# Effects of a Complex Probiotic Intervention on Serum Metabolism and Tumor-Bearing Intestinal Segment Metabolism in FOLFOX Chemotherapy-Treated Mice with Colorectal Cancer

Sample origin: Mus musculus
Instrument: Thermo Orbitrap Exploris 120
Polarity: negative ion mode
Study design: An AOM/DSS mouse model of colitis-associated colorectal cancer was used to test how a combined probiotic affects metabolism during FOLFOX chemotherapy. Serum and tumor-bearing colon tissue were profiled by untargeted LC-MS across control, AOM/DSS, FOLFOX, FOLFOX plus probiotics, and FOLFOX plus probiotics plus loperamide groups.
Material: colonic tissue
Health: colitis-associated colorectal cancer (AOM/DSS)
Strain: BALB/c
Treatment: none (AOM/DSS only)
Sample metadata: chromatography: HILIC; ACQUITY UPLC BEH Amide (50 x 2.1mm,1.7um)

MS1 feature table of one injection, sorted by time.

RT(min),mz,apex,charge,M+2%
2.65,387.052,1.3e5,-,-
2.65,403.025,1.2e5,-,-
2.65,386.068,1.0e5,-,-
2.65,395.255,8.6e4,-,-
2.65,339.035,8.6e4,-,-
2.65,323.059,8.5e4,-,-
2.65,281.998,7.7e4,-,-
2.65,509.143,7.6e4,-,-
2.65,525.119,7.5e4,-,-
2.66,267.009,5.8e5,-,-
2.66,340.020,2.1e5,-,-
2.66,116.035,1.9e5,-,-
2.66,324.042,1.8e5,-,-
2.66,254.220,1.4e5,-,-
2.66,422.022,1.0e5,-,-
2.66,164.021,9.4e4,-,-
2.66,272.124,8.2e4,-,-
2.67,154.036,7.5e5,-,-
2.67,272.061,1.9e5,-,-
2.67,306.251,1.3e5,-,-
2.67,301.130,1.1e5,-,-
2.68,155.001,4.3e5,-,-
2.68,223.019,1.8e5,-,-
2.68,299.072,1.5e5,-,-
2.68,236.970,1.4e5,-,-
2.68,292.129,1.1e5,-,-
2.68,229.144,8.8e4,-,-
2.70,234.975,3.5e5,-,-
2.70,156.052,9.6e4,-,-
2.71,235.973,3.9e5,-,-
2.71,286.002,3.0e5,-,-
2.71,174.992,2.6e5,-,-
2.71,396.981,2.5e5,-,-
2.71,301.979,2.4e5,-,-
2.71,206.974,2.2e5,-,-
2.71,130.050,2.0e5,-,-
2.71,383.980,2.0e5,-,-
2.71,219.047,1.9e5,-,-
2.71,314.979,1.5e5,-,-
2.71,262.954,1.2e5,-,-
2.71,481.957,1.1e5,-,-
2.71,269.248,1.0e5,-,-
2.71,176.980,8.0e4,-,-
2.72,284.029,1.9e5,-,-
2.72,135.031,1.6e5,-,-
2.72,237.087,1.2e5,-,-
2.73,236.004,4.2e5,-,-
2.73,230.046,4.0e5,-,-
2.73,306.032,3.8e5,-,-
2.73,233.021,3.7e5,-,-
2.73,372.057,2.7e5,1,17
2.73,293.029,1.5e5,-,-
2.73,309.006,8.8e4,-,-
2.73,454.060,8.4e4,-,-
2.74,290.054,7.1e5,1,17
2.74,242.051,7.0e5,1,-
2.74,388.033,2.6e5,-,-
2.74,360.070,2.2e5,-,-
2.74,244.129,1.9e5,-,-
2.74,470.035,1.4e5,-,-
2.74,284.061,1.3e5,-,-
2.74,173.104,1.2e5,-,-
2.74,246.020,1.1e5,-,-
2.74,448.043,9.9e4,-,-
2.74,391.008,8.7e4,-,-
2.74,375.032,7.9e4,-,-
2.75,258.145,8.9e5,1,-
2.75,211.001,2.9e5,-,-
2.75,220.995,1.5e5,-,-
2.75,215.032,1.1e5,-,-
2.76,283.028,1.0e6,-,-
2.76,219.977,9.8e5,-,-
2.76,359.013,7.5e5,1,13
2.76,299.005,7.4e5,-,-
2.76,173.093,6.9e5,-,-
2.76,203.999,6.8e5,1,17
2.76,187.108,5.9e5,-,-
2.76,343.036,4.6e5,1,30
2.76,381.006,4.3e5,-,-
2.76,365.030,3.6e5,1,13
2.76,441.016,3.2e5,1,16
2.76,142.020,3.1e5,-,-
2.76,222.951,2.8e5,-,-
2.76,374.991,2.5e5,-,-
2.76,463.008,2.4e5,-,-
2.76,361.988,2.2e5,1,-
2.76,181.071,1.9e5,-,-
2.76,478.983,1.7e5,1,46
2.76,456.992,1.7e5,-,-
2.76,425.039,1.7e5,1,30
2.76,244.066,1.5e5,-,-
2.76,368.005,1.5e5,-,-
2.76,443.990,1.4e5,-,-
2.76,285.024,1.4e5,-,-
2.76,538.993,1.3e5,-,-
2.76,346.010,1.3e5,-,-
2.76,465.982,1.3e5,-,-
2.76,399.955,1.2e5,-,-
2.76,119.946,8.4e4,-,-
2.76,301.216,8.1e4,-,-
